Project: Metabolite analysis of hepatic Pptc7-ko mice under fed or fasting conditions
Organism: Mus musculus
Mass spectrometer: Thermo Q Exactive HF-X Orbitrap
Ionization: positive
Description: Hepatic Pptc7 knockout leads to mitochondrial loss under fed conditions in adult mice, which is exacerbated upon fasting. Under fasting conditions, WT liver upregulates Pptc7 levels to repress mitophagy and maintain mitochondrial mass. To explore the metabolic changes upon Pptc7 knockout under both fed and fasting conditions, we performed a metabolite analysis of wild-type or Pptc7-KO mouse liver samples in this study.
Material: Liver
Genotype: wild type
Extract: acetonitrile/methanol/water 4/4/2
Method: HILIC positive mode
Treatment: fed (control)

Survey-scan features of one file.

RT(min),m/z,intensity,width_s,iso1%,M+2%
7.50,808.5137,1.0e6,8,51,-
7.50,240.9755,8.4e5,15,-,-
7.50,304.0079,8.4e5,17,-,-
7.50,280.9541,7.1e5,13,-,-
7.50,263.0314,4.2e5,17,-,-
7.50,297.9911,4.1e5,16,-,-
7.50,398.9646,3.3e5,8,-,-
7.50,362.9571,3.0e5,13,-,-
7.50,357.9881,3.0e5,11,-,-
7.50,240.0277,2.6e5,16,-,-
7.50,379.9291,2.3e5,11,-,-
7.50,282.0134,2.3e5,15,-,-
7.50,157.9744,2.2e5,12,-,-
7.51,323.0399,3.8e5,14,-,-
7.51,146.9803,3.8e5,28,-,-
7.51,297.9259,2.9e5,14,-,-
7.51,183.0615,2.4e5,37,-,-
7.52,363.9549,9.3e5,13,-,-
7.52,180.9784,8.4e5,19,-,-
7.52,329.0069,6.5e5,15,21,-
7.52,426.9875,5.8e5,15,-,-
7.52,813.5472,5.8e5,10,-,-
7.52,784.5160,3.9e5,8,-,-
7.52,338.9674,3.2e5,13,-,-
7.52,453.1672,3.1e5,32,-,-
7.52,364.0164,3.1e5,15,-,-
7.52,404.9933,3.1e5,13,-,-
7.52,445.9581,3.0e5,11,-,-
7.52,360.9582,2.8e5,15,-,-
7.52,249.0015,2.2e5,15,-,-
7.52,154.1339,2.1e5,11,-,-
7.53,344.9844,1.8e6,16,-,-
7.53,420.9704,5.1e5,14,-,-
7.53,278.9554,3.8e5,17,-,-
7.53,379.9940,3.3e5,14,-,-
7.53,339.0175,3.3e5,16,-,-
7.53,508.9908,2.4e5,14,-,-
7.53,282.9487,2.2e5,14,-,-
7.54,139.0179,4.0e5,22,-,-
7.55,206.0275,4.8e5,16,-,-
7.55,342.2637,3.1e5,3,-,-
7.56,372.3107,9.1e5,13,-,-
7.56,247.1665,7.6e5,32,-,-
7.56,115.1233,3.6e5,35,-,-
7.56,502.9738,2.7e5,12,-,-
7.60,187.9987,3.4e5,17,-,-
7.60,270.0018,3.2e5,16,-,-
7.60,152.0567,3.1e5,7,-,-
7.61,481.2256,6.3e5,3,-,-
7.61,437.1932,3.4e5,32,-,-
7.61,725.5568,3.1e5,10,45,-
7.62,192.9444,2.7e5,29,-,-
7.62,162.1489,2.4e5,4,-,-
7.63,266.0310,4.1e5,8,-,-
7.63,344.2795,3.0e5,9,-,-
7.63,366.9754,2.7e5,17,-,-
7.63,147.0222,2.7e5,17,-,-
7.64,703.5749,1.3e6,10,45,-
7.64,351.0013,8.3e5,16,-,-
7.64,155.1179,4.7e5,5,-,-
7.64,271.9728,4.2e5,17,-,-
7.64,389.0104,2.5e5,7,-,-
7.66,149.0185,2.8e6,7,5,-
7.66,284.9723,1.1e6,17,-,-
7.66,150.0914,7.5e5,7,-,-
7.66,231.0216,6.4e5,8,-,-
7.66,398.2414,4.7e5,34,-,-
7.66,189.9699,4.1e5,17,-,-
7.66,307.0076,3.8e5,7,-,-
7.66,313.0244,3.5e5,6,-,-
7.66,433.0045,3.5e5,14,-,-
7.66,190.0451,3.4e5,7,-,-
7.66,164.9925,2.9e5,8,-,-
7.66,228.0219,2.7e5,18,-,-
7.66,250.0536,2.6e5,6,-,-
7.67,107.9672,1.3e6,32,-,-
7.67,202.9692,1.0e6,18,-,-
7.67,148.9934,8.3e5,32,-,-
7.67,143.1179,7.1e5,14,-,-
7.67,200.0037,2.5e5,6,-,-
7.68,120.9665,7.4e5,18,-,-
7.68,526.2929,6.0e5,4,31,-
7.68,196.1444,5.4e5,5,-,-
7.68,236.1757,4.1e5,24,15,-
7.69,112.0873,1.5e6,12,6,-
7.69,179.0353,8.4e5,11,-,-
7.69,502.2931,5.6e5,4,-,-
7.69,162.0087,3.5e5,14,-,-
7.70,88.1126,2.4e5,13,-,-
7.71,434.3125,5.5e5,33,-,-
7.71,253.2386,2.4e5,15,-,-
7.72,111.0920,1.5e6,11,7,-
7.72,448.3417,7.7e5,5,31,-
7.72,374.9948,3.9e5,5,-,-
7.72,454.3890,2.3e5,3,-,-
7.74,292.9919,5.0e5,6,-,-
7.74,87.0922,3.4e5,7,-,-
7.75,217.0059,9.9e5,12,-,-
7.75,446.3260,7.4e5,3,25,-
7.75,450.3576,4.1e5,3,-,-
